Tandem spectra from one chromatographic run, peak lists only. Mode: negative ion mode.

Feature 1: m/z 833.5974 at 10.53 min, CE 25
- ++++ (60-100%): 279.2314	280.2345	773.5792
- +++ (25-60%): 281.2383	284.2649
- ++ (5-25%): 399.1145

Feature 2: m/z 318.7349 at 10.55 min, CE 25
- ++++ (60-100%): 318.7348
- + (0-5%): 79.6823	110.9107	197.1744	301.5199	301.5597

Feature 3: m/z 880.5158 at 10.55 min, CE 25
- ++++ (60-100%): 880.5145
- +++ (25-60%): 303.2316	548.2808
- ++ (5-25%): 76.9754	92.8962	264.0132	283.2655	568.2497	602.2961	604.4988	766.5430

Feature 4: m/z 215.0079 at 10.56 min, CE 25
- ++++ (60-100%): 215.0078
- + (0-5%): 215.0469	215.0570	215.1265

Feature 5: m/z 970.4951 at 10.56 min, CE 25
- ++++ (60-100%): 303.2309	766.5356
- +++ (25-60%): 112.9840	283.2623
- ++ (5-25%): 259.2423	480.3083	834.5281
- + (0-5%): 570.2064

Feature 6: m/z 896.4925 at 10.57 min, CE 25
- ++++ (60-100%): 896.4937
- +++ (25-60%): 303.2301	564.2567
- ++ (5-25%): 126.9032	279.9879	283.2622	297.9977	433.1876	584.2291
- + (0-5%): 93.8660	93.8730	108.8563	164.9251	196.0364	403.1889	413.2209	450.1746	518.2534	656.2643	766.5402

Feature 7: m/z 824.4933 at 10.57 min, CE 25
- ++++ (60-100%): 303.2307
- +++ (25-60%): 283.2623	766.5346	824.4913
- ++ (5-25%): 361.1867	480.3037
- + (0-5%): 259.2411	303.2701

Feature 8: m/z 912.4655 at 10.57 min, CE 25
- ++++ (60-100%): 580.2321	820.4548
- +++ (25-60%): 285.9773	536.2413	600.2004
- ++ (5-25%): 196.0379	249.9556	251.9717	299.9545	303.2323	400.7362	534.2237	552.2368	554.2002	556.2076	581.2348	766.5367	912.4519
- + (0-5%): 144.8847	267.9651	283.2617	543.0529	673.9568

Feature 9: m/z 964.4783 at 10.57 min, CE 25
- ++++ (60-100%): 896.4899
- +++ (25-60%): 174.9542	564.2598
- ++ (5-25%): 146.9596	283.2617	298.0000	303.2309	433.1895	584.2278
- + (0-5%): 119.1107	556.9232	682.6015	926.3658

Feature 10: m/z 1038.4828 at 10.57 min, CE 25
- ++++ (60-100%): 112.9836	303.2309	766.5308
- +++ (25-60%): 834.5211
- ++ (5-25%): 87.1104	91.9234	180.9706	235.2847	283.2612	829.5577	945.1711

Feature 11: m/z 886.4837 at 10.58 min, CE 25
- ++++ (60-100%): 96.9583
- ++ (5-25%): 283.2619	303.2302	766.5340	886.4734
- + (0-5%): 656.9570

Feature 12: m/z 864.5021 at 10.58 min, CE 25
- ++++ (60-100%): 96.9584
- ++ (5-25%): 79.9556

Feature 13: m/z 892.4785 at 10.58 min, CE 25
- ++++ (60-100%): 303.2300
- +++ (25-60%): 283.2623	766.5318	824.4883
- ++ (5-25%): 102.9552	119.1427	128.9674	384.7013

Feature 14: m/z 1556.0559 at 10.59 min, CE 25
- ++++ (60-100%): 303.2305
- +++ (25-60%): 283.2621	766.5344
- ++ (5-25%): 87.6501	259.2418	301.5513	480.3073	767.5505
- + (0-5%): 98.5304	110.9302	144.8851	168.0308	304.2368	512.3698	633.2248

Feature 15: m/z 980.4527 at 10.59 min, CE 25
- ++++ (60-100%): 580.2338	820.4520
- +++ (25-60%): 146.9367	190.9258	536.2389	600.1992	912.4632
- ++ (5-25%): 102.9471	154.9636	160.9034	237.0633	285.9765	303.2295	843.7098

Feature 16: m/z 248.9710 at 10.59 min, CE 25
- ++++ (60-100%): 248.9713
- +++ (25-60%): 112.9838
- ++ (5-25%): 180.9108

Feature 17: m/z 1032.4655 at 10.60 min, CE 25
- ++++ (60-100%): 896.4954
- +++ (25-60%): 174.9545
- ++ (5-25%): 95.9406	111.0172	146.9595	168.0187	229.2223	433.1870	497.6651	564.2639	877.9965	924.5826

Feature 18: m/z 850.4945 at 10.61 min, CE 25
- ++++ (60-100%): 303.2308
- +++ (25-60%): 283.2624	766.5357
- ++ (5-25%): 142.1385	188.9006	229.7343	329.2458	480.3077	634.1308	658.7753	791.8334

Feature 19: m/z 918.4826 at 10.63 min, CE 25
- ++++ (60-100%): 303.2305	766.5370
- +++ (25-60%): 126.9033	283.2629
- ++ (5-25%): 87.1018	129.0182	153.0844	322.9797	366.7375	480.3036

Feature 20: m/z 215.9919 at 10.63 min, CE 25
- ++++ (60-100%): 215.9914
- + (0-5%): 144.0069

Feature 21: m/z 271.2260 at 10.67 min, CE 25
- ++++ (60-100%): 271.2261
- ++ (5-25%): 186.9274	224.9999
- + (0-5%): 80.7290	126.2020	134.9750	189.4954	193.7136	226.8085	227.7092	228.9577

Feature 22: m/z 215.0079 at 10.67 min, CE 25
- ++++ (60-100%): 215.0078
- + (0-5%): 214.9589	215.0470	215.0560

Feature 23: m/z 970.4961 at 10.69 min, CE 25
- ++++ (60-100%): 112.9839	303.2308	766.5350
- +++ (25-60%): 283.2610	480.3094	701.9689
- ++ (5-25%): 143.0782

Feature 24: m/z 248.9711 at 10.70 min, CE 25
- ++++ (60-100%): 112.9838	248.9713
- ++ (5-25%): 180.9108

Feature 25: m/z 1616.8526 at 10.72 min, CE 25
- ++++ (60-100%): 76.3429	80.7956	87.6392	107.2504	108.8206	122.3802	127.1631	144.8697	168.0008	301.5472	306.0821	549.8000	1069.4414	1315.9608

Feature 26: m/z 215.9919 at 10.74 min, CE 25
- ++++ (60-100%): 215.9916
- + (0-5%): 144.0070

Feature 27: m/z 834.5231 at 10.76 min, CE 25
- ++++ (60-100%): 303.2303
- +++ (25-60%): 283.2629	766.5297
- ++ (5-25%): 140.0100	259.2411	363.6689	419.2528	480.3056

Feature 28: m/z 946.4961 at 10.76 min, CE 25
- ++++ (60-100%): 279.2310	742.5349
- +++ (25-60%): 112.9836	283.2618
- ++ (5-25%): 810.5192
- + (0-5%): 104.8983	480.3050	570.2076

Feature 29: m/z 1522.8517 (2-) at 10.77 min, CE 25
- ++++ (60-100%): 306.0810	328.0640	1454.8489
- ++ (5-25%): 78.6602	82.0618	87.0073	87.6438	87.6669	89.7002	169.9851	229.3842	349.6788	389.6977	399.3260	481.0353	506.9900	1147.7751	2823.9797

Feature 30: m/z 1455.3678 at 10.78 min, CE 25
- ++++ (60-100%): 306.0810
- +++ (25-60%): 87.0070
- ++ (5-25%): 75.0071	89.0226	101.0227	113.0226	116.0335	154.0491	158.0441	218.0649	262.0914	1147.7748
- + (0-5%): 620.5982	944.7017

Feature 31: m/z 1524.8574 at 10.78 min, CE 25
- ++++ (60-100%): 306.0810	328.0626
- +++ (25-60%): 87.0070	1455.8696
- ++ (5-25%): 75.0070	89.0225	100.0385	101.0226	113.0224	116.0334	119.0325	154.0489	158.0438	161.0433	184.0204	228.2377	262.0925	279.2327	307.0837	310.0522	329.0653	621.6029	1148.7786	1219.8645	1456.8561	1462.3175	1477.8259
- + (0-5%): 126.2056	157.2775	301.5266	304.0995	720.8422	1031.2615

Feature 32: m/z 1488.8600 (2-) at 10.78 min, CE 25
- ++++ (60-100%): 306.0811
- +++ (25-60%): 85.9173	87.6432	97.9766	113.5394	116.6319	162.3569	210.2222	210.9430	268.0348	279.2324	280.2354	742.5237	774.6130	861.5381	1338.5006	1454.8671	2026.5198	2193.3022
- ++ (5-25%): 102.1336

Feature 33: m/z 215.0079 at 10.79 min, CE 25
- ++++ (60-100%): 215.0078
- + (0-5%): 214.9592	214.9686	215.0572	215.1254

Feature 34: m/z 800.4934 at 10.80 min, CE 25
- ++++ (60-100%): 279.2309
- +++ (25-60%): 283.2619	742.5395	800.4897
- ++ (5-25%): 480.3101	657.6982	705.7854
- + (0-5%): 144.8779

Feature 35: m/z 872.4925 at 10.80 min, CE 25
- ++++ (60-100%): 872.4921
- ++ (5-25%): 87.9649	96.9581	110.9241	112.9840	279.2314	283.2642	297.9990	324.3558	327.2301	409.1904	551.5207	560.2265	564.2596

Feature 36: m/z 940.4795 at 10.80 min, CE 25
- ++++ (60-100%): 872.4954
- +++ (25-60%): 174.9542
- ++ (5-25%): 112.9840	146.9595	168.0334	279.2305	533.6793	542.5745	560.2238	564.2626	597.9823

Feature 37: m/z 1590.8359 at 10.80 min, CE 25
- ++++ (60-100%): 301.5374
- +++ (25-60%): 275.8682	436.8831	437.4737
- ++ (5-25%): 85.5947	121.5304	183.5782	192.8174

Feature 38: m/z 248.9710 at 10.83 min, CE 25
- ++++ (60-100%): 112.9838	248.9711
- ++ (5-25%): 180.9105

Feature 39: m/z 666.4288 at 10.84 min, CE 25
- ++++ (60-100%): 126.9032
- ++ (5-25%): 110.9270
- + (0-5%): 150.8320	222.1987	233.1991

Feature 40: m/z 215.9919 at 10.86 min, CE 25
- ++++ (60-100%): 215.9917
- + (0-5%): 144.0073

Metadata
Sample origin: Mus musculus
MS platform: Thermo Q Exactive Plus Orbitrap
Study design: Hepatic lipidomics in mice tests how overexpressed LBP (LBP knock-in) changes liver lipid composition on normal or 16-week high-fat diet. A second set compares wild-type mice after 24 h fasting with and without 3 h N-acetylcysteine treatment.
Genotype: wild type
Material: liver
Method: negative mode, reversed phase C18
Treatment: normal diet
Time: 16 weeks
Study: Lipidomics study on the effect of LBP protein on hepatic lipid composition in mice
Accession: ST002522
